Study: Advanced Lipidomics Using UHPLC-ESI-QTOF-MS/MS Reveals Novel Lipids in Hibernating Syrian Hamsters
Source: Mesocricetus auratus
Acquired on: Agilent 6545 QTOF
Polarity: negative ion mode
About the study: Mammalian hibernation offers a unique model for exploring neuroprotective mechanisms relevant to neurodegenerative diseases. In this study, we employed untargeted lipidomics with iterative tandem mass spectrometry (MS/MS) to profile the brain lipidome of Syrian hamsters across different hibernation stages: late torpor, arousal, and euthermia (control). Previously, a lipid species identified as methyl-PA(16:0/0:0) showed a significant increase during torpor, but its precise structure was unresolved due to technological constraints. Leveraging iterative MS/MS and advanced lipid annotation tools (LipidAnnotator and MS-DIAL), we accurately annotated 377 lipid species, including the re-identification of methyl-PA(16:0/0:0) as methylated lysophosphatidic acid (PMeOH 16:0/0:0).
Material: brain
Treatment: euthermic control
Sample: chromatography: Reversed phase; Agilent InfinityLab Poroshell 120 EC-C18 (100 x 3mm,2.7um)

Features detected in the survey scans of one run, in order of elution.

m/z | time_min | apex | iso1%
847.666 | 11.82 | 5.3e3 | -
856.606 | 11.82 | 4.4e3 | -
813.537 | 11.82 | 3.8e3 | -
758.573 | 11.82 | 3.8e3 | 44
439.378 | 11.82 | 2.9e3 | -
1516.211 | 11.82 | 2.8e3 | 92
928.670 | 11.82 | 2.6e3 | 57
926.651 | 11.82 | 2.1e3 | -
900.640 | 11.82 | 1.9e3 | -
923.667 | 11.82 | 1.8e3 | -
726.622 | 11.82 | 1.6e3 | -
340.329 | 11.82 | 1.4e3 | -
309.172 | 11.82 | 1.3e3 | -
454.397 | 11.82 | 1.2e3 | -
583.383 | 11.82 | 9.6e2 | -
544.509 | 11.82 | 5.1e3 | 38
1458.125 | 11.82 | 4.8e3 | 107
856.641 | 11.82 | 4.4e3 | -
873.683 | 11.82 | 4.2e3 | -
1542.226 | 11.82 | 3.4e3 | 86
784.585 | 11.82 | 1.9e3 | 53
722.632 | 11.82 | 1.7e3 | -
660.592 | 11.82 | 1.5e3 | -
720.612 | 11.82 | 1.5e3 | -
706.576 | 11.82 | 1.3e3 | -
682.533 | 11.82 | 9.8e2 | -
1484.140 | 11.83 | 4.3e3 | 91
806.625 | 11.83 | 3.5e3 | 64
1506.122 | 11.83 | 1.8e3 | 96
789.613 | 11.83 | 1.6e3 | -
838.626 | 11.84 | 2.9e3 | -
1636.230 | 11.84 | 2.4e3 | 94
1510.155 | 11.84 | 2.2e3 | 109
952.722 | 11.84 | 1.6e3 | -
1150.852 | 11.85 | 7.5e3 | 70
1598.296 | 11.85 | 6.7e3 | 91
924.689 | 11.85 | 6.4e3 | 60
870.663 | 11.85 | 6.2e3 | -
1136.837 | 11.85 | 6.1e3 | 72
1116.868 | 11.85 | 6.0e3 | 70
930.597 | 11.85 | 6.0e3 | 69
1082.914 | 11.85 | 4.7e3 | 52
1130.883 | 11.85 | 4.6e3 | 69
1124.834 | 11.85 | 3.7e3 | 50
1604.241 | 11.85 | 3.5e3 | 98
934.664 | 11.85 | 3.2e3 | 47
898.673 | 11.85 | 3.1e3 | 46
1646.294 | 11.85 | 2.9e3 | 111
882.672 | 11.85 | 2.8e3 | 83
1076.836 | 11.85 | 2.7e3 | 69
1090.847 | 11.85 | 2.6e3 | 58
1110.820 | 11.85 | 2.4e3 | 67
1054.885 | 11.85 | 2.1e3 | 67
930.686 | 11.85 | 2.1e3 | 53
916.670 | 11.85 | 2.0e3 | -
1144.898 | 11.85 | 2.0e3 | -
1578.224 | 11.85 | 1.7e3 | 93
921.649 | 11.85 | 1.5e3 | -
892.670 | 11.85 | 1.5e3 | -
1102.852 | 11.86 | 6.5e3 | 76
1080.901 | 11.86 | 5.8e3 | 67
1164.867 | 11.86 | 4.8e3 | 75
1672.309 | 11.86 | 4.0e3 | 107
906.587 | 11.86 | 3.7e3 | 45
956.702 | 11.86 | 3.2e3 | 66
815.624 | 11.86 | 2.6e3 | -
1662.246 | 11.86 | 2.2e3 | 94
1122.821 | 11.86 | 2.0e3 | 68
914.686 | 11.86 | 1.7e3 | -
964.671 | 11.86 | 1.5e3 | -
923.691 | 11.86 | 1.4e3 | -
880.575 | 11.86 | 1.2e3 | -
1103.730 | 11.86 | 1.2e3 | -
1622.256 | 11.86 | 1.2e3 | -
944.700 | 11.86 | 1.2e3 | -
610.576 | 11.87 | 4.4e3 | 50
905.639 | 11.87 | 3.8e3 | -
904.591 | 11.87 | 3.1e3 | 71
982.656 | 11.87 | 2.7e3 | 48
662.608 | 11.87 | 1.6e3 | -
640.586 | 11.87 | 4.2e3 | 49
879.621 | 11.87 | 3.8e3 | -
867.666 | 11.87 | 1.8e3 | -
805.637 | 11.87 | 1.1e3 | -
988.666 | 11.88 | 6.1e3 | 58
918.670 | 11.88 | 4.6e3 | 64
1022.672 | 11.88 | 3.5e3 | 53
415.306 | 11.88 | 2.6e3 | -
962.651 | 11.88 | 2.4e3 | 54
389.290 | 11.88 | 2.3e3 | -
944.641 | 11.88 | 1.4e3 | -
635.524 | 11.88 | 1.2e3 | -
629.490 | 11.89 | 5.3e3 | 40
1070.669 | 11.89 | 5.0e3 | 55
118.923 | 11.89 | 4.8e3 | -
830.672 | 11.89 | 3.3e3 | 57
519.370 | 11.89 | 1.9e3 | -
420.303 | 11.89 | 1.8e3 | -
943.638 | 11.89 | 1.4e3 | -
171.138 | 11.89 | 1.1e3 | -
